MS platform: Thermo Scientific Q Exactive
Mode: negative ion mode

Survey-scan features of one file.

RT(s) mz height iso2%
339 236.971 9.4e4 -
339 156.802 7.2e4 -
339 195.102 5.6e4 -
339 551.307 3.3e4 -
339 632.880 2.9e4 -
339 159.965 2.8e5 -
339 74.024 7.4e4 -
339 377.218 6.4e4 -
339 184.098 6.1e4 -
339 491.286 5.7e4 -
339 474.883 4.0e4 -
339 156.067 3.6e4 -
339 139.051 3.6e4 -
339 124.040 3.4e4 -
340 317.160 1.8e5 -
340 150.002 1.6e5 -
340 180.957 1.5e5 -
340 477.270 9.9e4 -
340 335.171 7.2e4 -
340 97.029 7.1e4 -
340 435.260 6.5e4 -
340 405.213 6.3e4 -
340 389.218 6.0e4 -
340 151.076 6.0e4 -
340 387.202 5.0e4 -
340 173.082 4.8e4 -
340 125.061 4.6e4 -
340 333.192 4.5e4 -
340 181.002 4.4e4 -
340 445.244 4.4e4 -
340 221.155 4.3e4 -
340 459.260 4.0e4 -
340 475.255 4.0e4 -
340 361.223 3.9e4 -
340 319.140 3.8e4 -
340 331.140 3.6e4 -
340 313.165 3.4e4 -
340 167.065 3.3e4 -
340 143.035 3.2e4 -
340 121.066 3.2e4 -
340 533.296 3.2e4 -
340 87.020 3.1e4 -
340 103.957 3.5e5 -
340 155.072 3.5e5 -
340 459.327 3.0e5 -
340 97.066 2.3e5 -
340 216.028 2.2e5 -
340 363.202 2.2e5 -
340 99.045 2.2e5 -
340 305.160 1.7e5 -
340 379.197 1.6e5 -
340 105.955 1.5e5 -
340 437.239 1.5e5 -
340 265.075 1.4e5 -
340 391.197 1.4e5 -
340 259.118 1.4e5 -
340 168.067 1.3e5 -
340 109.041 1.2e5 -
340 205.989 1.2e5 -
340 421.244 1.2e5 -
340 88.040 1.1e5 -
340 352.213 1.1e5 -
340 519.347 1.1e5 -
340 333.155 1.0e5 -
340 419.228 1.0e5 -
340 375.202 1.0e5 -
340 299.150 9.7e4 -
340 241.108 9.4e4 -
340 95.050 9.3e4 -
340 361.187 9.1e4 -
340 433.244 9.0e4 -
340 137.061 8.7e4 -
340 217.108 8.6e4 -
340 403.234 8.2e4 -
340 92.034 8.2e4 -
340 321.155 8.0e4 -
340 495.281 8.0e4 -
340 346.260 7.7e4 -
340 275.150 7.6e4 -
340 449.239 7.6e4 -
340 357.192 7.2e4 -
340 273.134 7.1e4 -
340 393.213 7.0e4 -
340 153.092 6.8e4 -
340 461.275 6.6e4 -
340 319.176 6.6e4 -
340 331.176 6.6e4 -
340 535.311 6.3e4 -
340 479.286 6.3e4 -
340 124.052 6.3e4 -
340 373.187 6.3e4 -
340 347.171 6.1e4 -
340 463.254 5.9e4 -
340 315.145 5.7e4 -
340 431.228 5.7e4 -
340 203.092 5.7e4 -
340 435.223 5.6e4 -
340 535.291 5.5e4 -
340 345.192 5.5e4 -
340 153.056 5.4e4 -
340 451.255 5.4e4 -
340 303.145 5.3e4 -
340 71.013 5.2e4 -
340 403.264 5.2e4 -
340 303.181 5.1e4 -
340 401.218 5.1e4 -
340 511.275 5.0e4 -
340 321.192 5.0e4 -
340 261.134 4.9e4 -
340 493.265 4.9e4 -
340 359.171 4.9e4 -
340 417.249 4.9e4 -
340 453.234 4.9e4 -
340 359.207 4.8e4 -
340 377.182 4.7e4 -
340 489.270 4.7e4 -
340 519.317 4.7e4 -
340 343.176 4.5e4 -
340 379.234 4.5e4 -
340 329.161 4.4e4 -
340 235.181 4.2e4 -
340 94.030 4.2e4 -
340 152.047 4.2e4 -
340 461.239 4.1e4 -
340 90.019 4.1e4 -
340 187.108 4.1e4 -
340 271.119 4.1e4 -
340 109.030 4.0e4 -
340 345.155 4.0e4 -
340 219.087 4.0e4 -
340 159.102 3.9e4 -
340 473.275 3.8e4 -
340 170.082 3.8e4 -
340 158.082 3.8e4 -
340 223.028 3.8e4 -
340 136.052 3.7e4 -
340 169.051 3.6e4 -
340 213.113 3.6e4 -
340 517.301 3.4e4 -
340 285.182 3.4e4 -
340 162.019 3.2e4 -
340 337.187 3.1e4 -
340 122.037 3.1e4 -
340 239.129 3.0e4 -
340 375.166 3.0e4 -
341 108.013 3.0e5 -
341 325.184 1.2e5 -
341 111.045 1.0e5 -
341 137.036 9.2e4 -
341 150.056 7.4e4 -
341 93.035 6.9e4 -
341 301.166 6.8e4 -
341 297.153 6.4e4 -
341 175.061 6.3e4 -
341 253.086 5.7e4 -
341 110.025 5.7e4 -
341 204.968 5.6e4 -
341 82.030 5.6e4 -
341 161.082 5.3e4 -
341 148.906 5.2e4 -
341 108.046 5.1e4 -
341 124.007 4.7e4 -
341 245.103 4.7e4 -
341 247.119 4.4e4 -
341 283.155 4.3e4 -
341 327.181 3.7e4 -
341 287.150 3.7e4 -
341 177.092 3.7e4 -
341 166.051 3.7e4 -
341 225.113 3.6e4 -
341 149.061 3.4e4 -
341 227.202 3.4e4 -
341 165.067 3.3e4 -
341 572.860 3.2e4 -
341 154.062 3.0e4 -
342 224.165 1.2e5 -
342 215.051 9.0e4 -
342 99.047 4.7e4 -
342 297.243 3.3e4 -
342 102.020 3.2e4 -
342 281.108 2.5e5 -
342 202.026 1.4e5 -
342 220.996 5.6e4 -
342 232.975 5.4e4 -
342 251.097 4.2e4 -
342 181.917 3.5e4 -
342 299.202 3.2e4 -
343 123.056 1.1e5 -
343 179.918 8.6e4 -
343 82.041 8.2e4 -
343 99.009 6.6e4 -
343 243.009 5.4e4 -
343 213.015 5.4e4 -
343 122.061 4.8e4 -
343 376.906 4.8e4 -
343 181.134 3.9e4 -
343 146.908 3.1e5 -
343 114.936 2.3e5 -
343 148.907 1.4e5 -
343 173.956 9.7e4 -
